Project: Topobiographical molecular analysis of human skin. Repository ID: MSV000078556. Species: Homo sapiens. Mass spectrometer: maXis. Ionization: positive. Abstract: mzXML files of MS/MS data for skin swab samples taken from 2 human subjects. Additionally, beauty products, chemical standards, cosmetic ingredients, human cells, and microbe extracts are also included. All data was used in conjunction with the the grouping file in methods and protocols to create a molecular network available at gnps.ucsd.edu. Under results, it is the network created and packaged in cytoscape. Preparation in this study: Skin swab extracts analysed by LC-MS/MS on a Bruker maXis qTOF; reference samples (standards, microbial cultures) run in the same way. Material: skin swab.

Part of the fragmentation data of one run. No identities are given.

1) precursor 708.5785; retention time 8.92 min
365.136 1000
366.141 230
383.139 130
439.205 128
495.268 108
664.452 108
663.452 101
327.078 77
440.204 74
367.140 57
496.267 37
607.394 30
307.116 28
328.082 26
337.108 25
665.462 25
368.145 21
384.147 21
551.321 21

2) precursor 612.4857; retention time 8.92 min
609.448 1000
609.949 697
608.946 684
610.453 212
600.934 149
610.944 81
115.111 72
601.432 65
243.173 58
272.197 54
600.432 52
601.944 48
117.092 46
272.698 43
173.153 42
429.275 39
371.243 38
387.266 35
311.218 34
610.810 34
174.157 30
503.356 28
563.386 28
427.305 27
232.202 27

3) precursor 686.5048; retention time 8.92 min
327.079 1000
686.497 863
235.156 647
411.297 549
441.215 549
477.363 549
301.216 510
158.123 471
190.117 471
205.106 471
221.148 471
262.184 471
496.269 471
602.506 471
290.729 451
666.468 451
682.650 451
157.120 431
206.141 431
215.167 431
331.256 431
339.239 431
385.249 431
663.909 431
95.082 412
175.012 412
182.084 412
233.175 412
244.929 412
291.211 412
309.131 412
464.853 412
575.281 412
626.427 412
642.487 412
649.475 412

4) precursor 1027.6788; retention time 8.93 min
365.136 1000
366.138 202
367.139 145
685.437 120
686.435 91
495.270 62
439.206 61
191.028 49
663.446 49
325.169 47
290.966 45
712.475 40
242.106 39
449.157 37
612.443 37
958.961 37
1025.320 37
267.048 35
365.216 35
369.140 35
440.208 34
450.237 34
665.462 34
703.471 34
384.137 32
420.840 32
624.319 32
786.576 32
864.443 32
961.388 32
664.457 25
496.266 24
687.442 24
1024.725 24

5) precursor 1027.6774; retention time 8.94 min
365.136 1000
366.141 200
685.431 113
686.435 76
367.146 72
687.430 63
496.271 55
307.156 32
292.903 29
664.458 29
669.247 29
982.593 28
285.230 27
164.074 25
365.273 25
311.267 24
161.044 22
413.142 22
439.202 22
611.415 22
665.464 22
681.498 22
267.158 21
343.187 21
369.790 21
430.908 21
618.703 21
684.780 21

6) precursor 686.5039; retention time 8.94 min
665.461 1000
282.279 973
365.132 784
389.290 784
157.145 730
272.186 730
601.437 730
385.139 703
475.805 703
217.104 676
346.306 676
561.371 676
679.765 676
235.165 649
497.283 649
500.374 649
213.127 622
235.092 622
243.181 622
388.800 622
677.003 622
684.985 622
571.321 595
666.622 595
684.485 595
300.936 568
378.330 568
205.200 541
341.263 541
365.300 541
442.211 541
99.080 514
117.091 514
226.119 514
245.141 514
290.716 514

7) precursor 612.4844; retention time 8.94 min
608.947 1000
609.448 984
609.949 794
610.449 365
600.431 169
173.153 159
600.930 137
601.433 99
243.178 93
610.940 93
272.697 78
231.197 53
115.112 51
272.191 51
185.131 47
337.110 47
301.218 45
307.264 38
289.239 37
214.155 36
543.372 36
609.711 35
601.931 33
610.253 31

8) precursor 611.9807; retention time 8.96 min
609.447 1000
608.946 787
609.951 473
600.940 173
610.448 147
600.445 123
214.155 81
295.222 80
115.112 79
173.154 71
608.453 57
231.195 54
272.196 53
185.133 52
371.239 52
429.287 46
330.742 44
255.154 42
243.175 41
608.863 39
337.103 37
601.428 37
359.258 36
543.395 36
369.262 35
485.351 35
267.156 34
541.469 33
606.908 33
291.223 32

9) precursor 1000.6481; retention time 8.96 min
337.104 1000
338.108 175
685.431 124
686.434 94
337.057 83
296.264 65
158.960 55
339.110 55
132.990 52
233.078 48
335.184 48
431.094 48
797.583 48
118.974 46
365.228 46
334.957 44
349.191 44
227.128 41
573.828 41
643.828 41
687.445 41
996.646 31

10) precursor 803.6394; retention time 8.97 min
141.113 1000
733.513 281
112.086 196
495.265 180
734.499 136
283.258 120
117.093 112
801.543 93
224.165 84
800.595 84
496.272 82
365.134 79
654.430 79
142.114 76
480.871 76
98.072 74
145.079 74
302.705 74
267.159 71
302.200 71
405.276 71
551.327 71
476.343 68
774.590 68
779.001 68
800.916 68
129.992 65
105.070 63
259.916 63
331.206 63
343.099 63
362.883 63
457.948 63
587.815 63
801.601 63
292.230 60

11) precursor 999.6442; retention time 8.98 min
337.106 1000
338.107 435
685.436 328
687.435 104
686.441 83
240.173 58
332.821 56
685.771 56
162.159 51
335.187 51
339.108 51
657.944 51
197.080 49
235.129 49
439.206 49
996.215 49
206.890 46
333.217 46
365.142 46
438.948 46
824.688 46
337.223 36

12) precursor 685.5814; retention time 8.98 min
665.454 1000
664.460 686
609.402 380
497.276 343
496.263 336
682.564 321
683.172 307
666.482 234
209.106 226
553.335 204
682.997 204
495.260 197
306.247 190
552.337 190
410.987 182
495.410 182
675.372 175
678.502 175
173.113 168
173.194 168
365.958 168
426.393 168
517.381 168
307.260 161
399.219 161
677.487 161
227.134 153
310.272 153
337.268 153
554.295 153
611.942 153

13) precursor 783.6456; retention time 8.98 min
781.097 1000
780.596 992
365.135 515
781.600 374
173.153 331
231.194 293
782.107 285
115.111 249
366.142 206
772.073 136
117.089 125
698.497 100
233.179 84
367.139 84
230.777 76
174.159 73
473.380 73
707.094 70
682.999 68
780.450 68
125.093 65
242.227 65
269.723 65
442.211 65
500.303 65
598.453 65
773.063 65
289.235 62
367.259 62
369.259 62
494.424 62
597.452 62
774.557 62
236.983 60
283.734 60

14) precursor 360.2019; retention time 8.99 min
163.076 1000
105.033 237
164.079 117
165.081 28

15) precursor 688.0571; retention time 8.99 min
685.436 1000
686.440 555
686.020 258
685.517 244
686.516 74
379.236 59
101.077 57
493.902 57
677.531 55
328.764 51
383.125 51
261.711 49
233.175 47
677.010 45
271.180 44
339.108 44
348.289 44
365.135 44
401.789 44
472.848 44
685.277 44
344.865 42
443.856 42
679.144 42
214.136 40
227.200 40
281.238 40
419.805 40
569.336 40
601.404 40
249.139 38
266.879 38
282.273 38
349.195 38
366.129 38
459.809 38

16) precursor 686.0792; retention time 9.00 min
665.458 1000
682.996 628
366.140 571
682.516 457
683.212 400
679.470 386
553.328 371
243.171 357
552.340 357
680.227 357
115.075 343
307.257 343
343.928 343
365.129 343
684.241 343
300.299 329
367.271 329
531.353 329
683.153 329
227.209 314
307.299 314
375.000 314
441.217 314
496.262 314
660.900 314
672.409 314
135.112 300
227.143 300
301.212 300
353.219 300
367.153 300
412.355 300
518.390 300
669.145 300
205.109 286
283.266 286

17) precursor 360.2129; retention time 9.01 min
163.075 1000
164.079 165
105.033 157
106.036 24

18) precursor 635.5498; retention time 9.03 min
243.181 1000
627.489 1000
283.264 788
365.130 711
627.990 692
291.219 615
618.466 615
506.342 596
272.200 577
626.984 557
632.158 557
219.131 519
226.951 519
337.101 519
317.209 500
340.937 500
269.716 480
233.221 461
350.373 461
609.942 461
632.774 461
117.050 442
291.106 442
295.150 442
327.766 442
231.191 423
554.800 423
596.470 423
629.488 423
349.254 404
581.239 404
617.754 404
628.484 404
629.452 404
629.995 404
209.117 384

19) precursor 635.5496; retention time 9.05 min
626.977 1000
627.480 542
173.152 525
115.112 517
231.193 330
627.972 326
629.960 258
627.074 195
365.134 191
337.099 186
298.740 178
175.134 161
629.454 148
627.227 144
232.196 140
632.584 140
633.587 136
630.448 131
328.763 127
405.324 127
261.210 123
158.967 114
108.089 110
272.187 110
366.138 110
233.179 106
617.487 106

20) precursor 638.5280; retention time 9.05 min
635.489 1000
635.994 935
636.494 537
627.485 225
636.994 216
626.977 187
627.970 168
629.961 161
115.112 151
173.153 129
117.092 125
337.100 115
231.193 108
429.290 103
269.719 101
233.173 82
629.454 82
175.133 72
319.739 70
356.782 70
174.167 67
405.316 67
617.448 67
636.756 67
371.246 65
243.175 62
349.760 62
261.200 60
386.303 58

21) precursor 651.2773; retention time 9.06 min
337.105 1000
338.109 302
339.110 45
311.266 35
648.925 33
648.426 29
649.500 26
648.489 25
633.493 24
371.225 21
186.141 21

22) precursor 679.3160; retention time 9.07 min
365.136 1000
337.105 425
366.139 231
338.109 68
663.450 51
664.454 31
173.157 27
339.109 27
383.140 24
607.383 20

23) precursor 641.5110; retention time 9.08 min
637.968 1000
638.468 804
638.971 477
639.470 171
639.971 120
365.134 86
630.449 83
243.173 77
117.091 75
429.278 73
272.201 57
173.154 52
369.261 52
629.951 45
338.104 44
115.114 41
638.790 38
503.351 37
325.190 36
630.957 35
389.249 34
636.977 34
638.896 34
570.086 31
359.264 30
400.348 30
543.386 30

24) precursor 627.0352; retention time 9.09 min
173.154 1000
269.721 712
231.194 452
115.112 418
301.220 381
327.762 335
117.093 285
241.209 276
233.172 251
251.186 247
175.133 222
174.158 205
159.137 197
232.201 188
272.194 188
357.283 184
101.098 176
243.180 176
356.776 176
423.366 167
625.128 167
625.467 167
330.733 163
429.285 163
424.369 159
214.153 151
405.321 142
298.737 134
349.255 134
623.539 134
115.071 130
342.263 130

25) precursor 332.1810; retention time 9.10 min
149.059 1000
105.034 267
150.064 200
107.967 64
155.108 44
106.038 42
127.109 40
129.985 40
148.965 37
149.195 37
295.201 33

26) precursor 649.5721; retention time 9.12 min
337.105 1000
338.110 262
647.479 84
646.456 66
255.234 50
645.958 50
227.200 42
647.420 40
647.586 40
646.951 39
365.137 35
412.363 32
646.601 32
521.804 29
177.094 28
476.017 28
309.253 27
512.355 27
252.896 25
291.224 25
647.028 25
337.714 24
409.163 24
480.827 24
645.115 24
337.016 23
577.860 23
606.446 23
115.112 22
364.218 22

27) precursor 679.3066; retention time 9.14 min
365.136 1000
337.105 527
366.141 264
338.107 109
367.141 44
339.115 28
215.146 27
663.461 26
327.072 22

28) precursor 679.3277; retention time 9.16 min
365.136 1000
337.105 519
366.139 229
338.108 143
367.143 40
339.109 26
663.450 26

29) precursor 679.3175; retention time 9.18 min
365.136 1000
337.106 498
366.140 271
338.109 118
367.140 40
339.109 23
676.599 21

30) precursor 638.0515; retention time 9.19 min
635.990 1000
635.489 963
636.491 410
627.483 269
626.974 212
115.112 167
173.154 152
629.452 139
117.091 117
325.198 90
231.195 78
270.222 74
627.982 69
327.758 55
174.155 54
347.278 54
365.139 49
429.285 46
233.172 45
298.733 43
631.453 40
289.235 39
630.414 37
131.109 33
388.780 33

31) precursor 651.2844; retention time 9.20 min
337.104 1000
338.109 196
309.170 52
139.109 45
91.059 39
339.117 39
648.431 38
184.215 36
207.024 36
365.319 36
161.120 35
365.138 35
465.334 35
550.375 35
644.889 35
272.203 33
291.218 33
332.915 33
128.954 32
152.104 32
111.088 30
325.289 30
337.207 30
495.804 30
648.929 30
165.130 29
216.926 29
271.135 29
648.542 29
234.175 28
279.255 28
283.268 28
309.282 28
316.049 28
367.283 28
398.282 28

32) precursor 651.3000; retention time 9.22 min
337.105 1000
338.107 277
339.110 119
365.133 49
631.510 49
648.532 48
461.319 42
244.174 40
323.300 39
649.395 39
365.190 37
150.069 36
167.105 36
215.146 36
273.217 36
649.524 36
110.107 34
173.153 34
242.001 34
271.230 34
272.869 34
321.195 34
519.780 34
648.108 34
97.105 32
226.948 32
361.236 32
499.783 32
511.366 32
617.492 32
107.089 31
311.253 31
418.933 31
648.948 31
229.914 29
305.246 29

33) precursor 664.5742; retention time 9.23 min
365.131 1000
656.499 797
658.971 768
115.110 710
658.490 710
269.250 667
655.992 667
662.185 637
173.154 579
117.092 550
353.081 550
662.533 536
337.119 449
119.094 435
325.201 435
551.317 405
407.299 362
661.897 362
662.457 362
232.178 348
327.755 348
349.262 348
442.822 348
444.367 348
662.834 348
195.103 333
628.693 333

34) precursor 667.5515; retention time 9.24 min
665.012 1000
664.510 912
665.510 458
656.000 341
665.999 341
656.503 273
173.153 193
658.993 189
117.097 181
365.137 177
353.078 149
233.175 141
657.031 129
115.105 124
116.080 124
270.219 120
259.170 112
425.523 112
243.180 104
291.214 104
476.338 104
581.406 104
662.481 104
99.043 100
664.017 100
210.921 96
255.235 96
344.219 96
387.261 96
658.454 96
272.708 92
665.313 92

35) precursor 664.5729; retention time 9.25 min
173.154 1000
656.500 516
233.174 468
655.998 468
115.112 337
656.999 284
117.115 237
175.139 226
365.142 216
661.448 216
115.075 211
231.194 205
337.097 200
117.090 195
657.485 179
662.496 168
180.107 158
243.178 142
311.299 137
329.247 137
336.757 137
356.777 137
601.439 137
661.503 132

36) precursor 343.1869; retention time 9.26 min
163.076 1000
105.034 705
164.077 107
119.085 74
327.090 72
249.189 61
309.163 52
341.262 50
106.035 44

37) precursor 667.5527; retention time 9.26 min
664.510 1000
665.013 459
665.513 269
117.091 171
173.149 139
656.499 116
666.013 106
655.993 95
233.171 92
366.145 75
658.477 72
365.135 67
657.013 57
430.283 48
231.193 44
351.129 42
115.113 38
273.208 38
175.131 34
283.261 34
658.983 34
117.112 33
356.777 33
665.928 33
269.718 32
657.516 32
663.392 32
664.152 32

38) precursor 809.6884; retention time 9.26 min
283.263 1000
365.134 931
173.155 919
117.092 454
233.169 442
801.590 442
806.547 442
807.038 442
284.254 384
337.104 372
298.743 326
806.685 326
174.147 314
283.219 314
381.908 314
541.423 314
132.855 302
227.203 279
231.189 279
497.816 279
255.230 267
327.760 267
698.959 267
116.080 256
312.303 256
331.032 256
372.241 256
807.253 256
175.135 244
234.184 244

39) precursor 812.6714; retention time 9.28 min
809.611 1000
810.616 706
810.114 583
811.118 345
365.136 311
231.195 217
175.133 192
174.159 187
117.093 179
173.151 153
414.837 123
336.761 119
177.118 115
135.117 111
337.101 111
508.358 111
313.203 106
332.292 106
810.818 106
201.108 102
291.221 102
468.379 102
809.011 102
100.046 98
115.111 98
245.138 98
487.301 98
499.343 98
701.021 98
315.205 94
366.144 94
473.094 94
808.909 94

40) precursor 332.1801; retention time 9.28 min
149.059 1000
105.034 349
150.062 169
151.093 44
107.035 41
106.038 37
249.154 36
